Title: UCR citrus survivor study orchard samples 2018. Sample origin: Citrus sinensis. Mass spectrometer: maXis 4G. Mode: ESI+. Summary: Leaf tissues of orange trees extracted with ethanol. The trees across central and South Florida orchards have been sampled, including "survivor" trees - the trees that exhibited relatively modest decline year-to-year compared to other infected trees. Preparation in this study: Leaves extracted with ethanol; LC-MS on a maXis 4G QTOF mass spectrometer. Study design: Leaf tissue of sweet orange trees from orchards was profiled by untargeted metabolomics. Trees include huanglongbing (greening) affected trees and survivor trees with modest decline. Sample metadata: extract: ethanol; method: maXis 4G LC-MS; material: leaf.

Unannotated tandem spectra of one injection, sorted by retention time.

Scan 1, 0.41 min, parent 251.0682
strong (>30%): 251.0675
medium (5-30%): 186.0282 138.0538 227.0484 84.0462 136.0615 198.0269 121.9655 229.0872 234.0804 195.0534 205.0551 158.0219 168.9909 120.0136 171.0351 232.1439 87.0383 124.0762 175.0484 175.1484 217.0012 107.0498 224.0360 237.2618 143.0031
weak (<5%): 238.9969 165.0542 197.0600 105.0329 149.0225 204.0602 186.0757 204.0360 104.0324 187.0819

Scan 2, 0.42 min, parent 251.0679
strong (>30%): 251.0677
medium (5-30%): 204.0316
weak (<5%): 85.0292 145.1071 136.0602 168.0630 229.0847 186.0231 232.0811 82.0662 200.1064 101.0573 215.0636 132.9804 173.0461 180.0350 238.0266 161.0761 110.0642 117.0562 248.0426 138.0506 88.0406 147.1096 158.9957 123.9645 150.0432 218.0824 105.0352 170.0473 182.9655 205.0159 98.0621 108.0477 128.0670 184.0391

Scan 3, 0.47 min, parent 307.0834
strong (>30%): 130.0514 84.0433 76.0386
medium (5-30%): 231.0428 179.0539 285.1076 245.0529 144.0477 177.0321 276.0683 267.0933 265.0292 229.0853 132.0427 121.0480 96.0428 217.0368 160.0056 232.0468 230.0740 145.0630 299.0055 216.1452 167.0681 287.0641 305.0715 121.0357 165.0775 220.0559 305.1280 143.0306 289.0735 85.0430 132.0817 142.9896 162.9207

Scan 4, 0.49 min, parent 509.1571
strong (>30%): 281.0788 251.0685 268.1034
medium (5-30%): 269.0804 282.0842 136.0610 299.0905 177.0551 252.0775 327.1573 265.0843 245.1179 251.0370 185.0432 300.0907
weak (<5%): 245.0884 345.2408 266.0889 182.0805 166.0845 317.0875 147.0455 267.8801 270.0829 260.1024

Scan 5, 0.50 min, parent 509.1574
strong (>30%): 281.0798 251.0720 136.0618 268.1042
medium (5-30%): 177.0549 282.0821 265.0831 299.0868 269.0797 185.0424 245.1166 147.0456 345.2448 300.0920
weak (<5%): 289.0905 259.0966 252.0987 267.1004 145.0296 349.1498 260.1004 166.0863 357.0620 231.0902

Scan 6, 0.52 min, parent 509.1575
strong (>30%): 281.0778 251.0689 268.1040
medium (5-30%): 136.0609 299.0896 282.0832 265.0837 289.0886 177.0533 147.0436 229.0859 245.1181 300.0907 269.0783 345.2380 252.0709 185.0413
weak (<5%): 137.0638 283.0812 506.1709 121.0283 259.0990 270.0813 243.1714 225.0774 163.1523 203.0343 246.1461 125.0521 81.0697 163.0563

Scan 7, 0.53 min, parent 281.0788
strong (>30%): 281.0799 152.0567 163.0585 145.0470 85.0292
medium (5-30%): 97.0276 203.0215 259.0864 267.1031 122.0794 216.9834 96.0458 99.0433 88.0405 136.0720 146.8691 248.0742 76.0405 173.1130 128.0219 245.0711 254.1162 121.0650 152.9904 240.0626 167.0299 147.0435 207.0004 120.0828 203.0750 117.0501 168.0664 218.9551 223.0916 259.1114 167.0114

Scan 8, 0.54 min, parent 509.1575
strong (>30%): 281.0797 136.0617 268.1058 251.0696
medium (5-30%): 177.0561 299.0884 282.0829 265.0825 245.1176 289.0945 185.0428 252.0693 269.1078 269.0833 300.0870 345.2391 147.0422 145.0286
weak (<5%): 137.0589 247.0484 490.1066 229.0902 178.0558 231.0481 283.0858 127.0368

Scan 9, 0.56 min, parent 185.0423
strong (>30%): 185.0421
medium (5-30%): 182.0493 160.9718 170.0427 126.0092 97.9741 155.0841 158.0113 179.0062 125.9879 143.0245 161.0362 83.0488 156.0951 159.9639 171.0391 110.9741 125.0072 152.0282 140.9933 179.0354 146.9651 161.1040 170.9986
weak (<5%): 98.9522 145.9512 148.0385 168.0376 169.1363 114.9523 163.1171 141.9574 128.0636 121.0979

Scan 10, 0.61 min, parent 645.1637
strong (>30%): 289.0897
medium (5-30%): 203.0534 290.0912 379.0629 147.0450 233.0235

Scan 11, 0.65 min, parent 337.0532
strong (>30%): 337.0544
medium (5-30%): 147.0442 319.0392 319.1660 157.0504 195.1104 85.0338 119.0864 290.0880
weak (<5%): 99.9727 143.0398 179.0883 119.0503 251.0849 107.0846 199.0629 238.1118 239.0657 335.2061 139.0383 316.9791 321.1006 160.0197 229.0463 253.0932 291.0579 109.1024 127.0408 175.0220 150.0579 259.0992 297.0229 84.0789 98.0579 160.0729 196.9796

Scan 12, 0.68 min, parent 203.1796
strong (>30%): 203.1800
medium (5-30%): 133.1011 119.0856 192.0385 86.0957 161.1319 107.0852 147.1159 178.0608 114.0553 175.0562 95.0817 169.0564 194.0795 87.1008 132.1012 184.1008 162.1349 131.9659 199.0787 169.1189 160.0342 169.0852 157.0777 81.0703 105.0018 176.0454 110.0168 127.0485 126.9572 119.9657 157.0495 184.0508 135.1160 156.0690 160.9679
